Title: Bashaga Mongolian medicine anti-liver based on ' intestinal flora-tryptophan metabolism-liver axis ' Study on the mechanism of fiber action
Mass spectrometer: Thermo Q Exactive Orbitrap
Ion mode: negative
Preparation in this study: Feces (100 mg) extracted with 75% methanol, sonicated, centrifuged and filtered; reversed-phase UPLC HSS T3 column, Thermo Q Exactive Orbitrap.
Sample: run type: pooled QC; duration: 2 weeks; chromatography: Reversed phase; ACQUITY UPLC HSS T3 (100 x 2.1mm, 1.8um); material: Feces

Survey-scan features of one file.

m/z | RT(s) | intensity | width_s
222.9914 | 78 | 6.7e5 | 10
248.9706 | 78 | 6.1e5 | 8
152.9853 | 78 | 5.5e5 | 12
377.0856 | 80 | 4.1e7 | 8
116.9273 | 80 | 7.2e6 | 131
197.0118 | 80 | 4.1e6 | 8
273.9105 | 80 | 3.4e6 | 8
227.0227 | 80 | 3.3e6 | 10
275.9073 | 80 | 2.3e6 | 6
437.0969 | 80 | 2.1e6 | 6
170.9960 | 80 | 1.7e6 | 8
149.0445 | 80 | 1.4e6 | 12
131.0338 | 80 | 1.2e6 | 14
209.0120 | 80 | 1.1e6 | 10
179.0011 | 80 | 7.6e5 | 6
117.9275 | 80 | 7.4e5 | 133
309.8871 | 80 | 6.8e5 | 6
311.8841 | 80 | 6.8e5 | 6
465.9735 | 80 | 6.4e5 | 6
404.1045 | 82 | 1.1e7 | 15
161.0446 | 82 | 9.7e6 | 13
308.0987 | 82 | 6.8e6 | 8
179.0553 | 82 | 6.0e6 | 16
221.0662 | 82 | 3.9e6 | 13
683.2247 | 82 | 2.8e6 | 6
185.0213 | 82 | 2.0e6 | 12
516.2046 | 82 | 1.9e6 | 6
459.0449 | 82 | 1.7e6 | 10
119.0338 | 82 | 1.7e6 | 17
139.0059 | 82 | 1.7e6 | 8
484.0157 | 82 | 1.5e6 | 13
736.1361 | 82 | 1.4e6 | 6
431.1041 | 82 | 1.4e6 | 8
300.0394 | 82 | 1.3e6 | 8
488.1619 | 82 | 1.3e6 | 6
439.0748 | 82 | 1.1e6 | 8
143.0339 | 82 | 1.0e6 | 16
441.0338 | 82 | 8.6e5 | 13
535.1514 | 82 | 7.8e5 | 8
650.2146 | 82 | 7.0e5 | 6
517.1410 | 82 | 6.9e5 | 10
481.1234 | 82 | 6.7e5 | 6
188.9969 | 82 | 5.3e5 | 6
341.1089 | 84 | 1.1e7 | 13
387.1145 | 84 | 9.0e6 | 13
283.0783 | 84 | 1.8e6 | 13
539.1386 | 84 | 1.6e6 | 17
281.0878 | 84 | 1.3e6 | 13
447.1357 | 84 | 9.6e5 | 6
263.0772 | 84 | 9.3e5 | 13
220.0822 | 84 | 8.8e5 | 15
266.0882 | 84 | 7.8e5 | 13
417.1252 | 84 | 6.4e5 | 8
549.1675 | 86 | 4.9e6 | 11
503.1621 | 86 | 3.3e6 | 11
357.1040 | 86 | 1.5e6 | 13
519.1569 | 86 | 1.1e6 | 11
311.0985 | 86 | 1.1e6 | 15
665.2144 | 86 | 8.9e5 | 13
235.0456 | 86 | 8.5e5 | 13
459.1359 | 86 | 6.3e5 | 11
217.0825 | 86 | 6.3e5 | 11
194.9962 | 86 | 6.0e5 | 17
579.1779 | 86 | 5.5e5 | 8
177.0396 | 88 | 9.6e5 | 15
621.0974 | 88 | 7.7e5 | 11
483.1355 | 88 | 5.8e5 | 11
566.1573 | 90 | 2.6e6 | 15
374.0940 | 90 | 1.1e6 | 13
445.1314 | 90 | 7.6e5 | 13
197.8073 | 95 | 1.3e6 | 28
243.8992 | 97 | 2.3e6 | 26
245.8946 | 97 | 9.0e5 | 26
249.8487 | 110 | 5.5e5 | 26
224.8266 | 114 | 1.1e6 | 28
195.8103 | 114 | 1.0e6 | 28
222.8295 | 114 | 1.0e6 | 28
199.8044 | 114 | 6.7e5 | 28
350.1094 | 117 | 7.1e5 | 26
134.0462 | 121 | 3.7e6 | 9
243.0621 | 121 | 2.3e6 | 9
145.0133 | 121 | 1.6e6 | 11
299.9579 | 121 | 1.5e6 | 6
399.1145 | 121 | 9.9e5 | 11
206.9964 | 121 | 7.9e5 | 6
202.0286 | 121 | 5.8e5 | 9
245.0777 | 121 | 5.3e5 | 13
111.0188 | 123 | 2.5e6 | 11
171.9461 | 123 | 5.9e5 | 11
122.0236 | 127 | 1.0e6 | 11
174.0400 | 127 | 6.7e5 | 9
243.8992 | 134 | 2.6e6 | 10
245.8946 | 134 | 9.7e5 | 8
224.8266 | 134 | 7.5e5 | 13
249.8487 | 134 | 6.5e5 | 8
197.8073 | 136 | 1.1e6 | 13
222.8295 | 136 | 9.1e5 | 13
195.8102 | 136 | 8.6e5 | 13
235.9258 | 136 | 6.8e5 | 15
207.9306 | 136 | 5.8e5 | 17
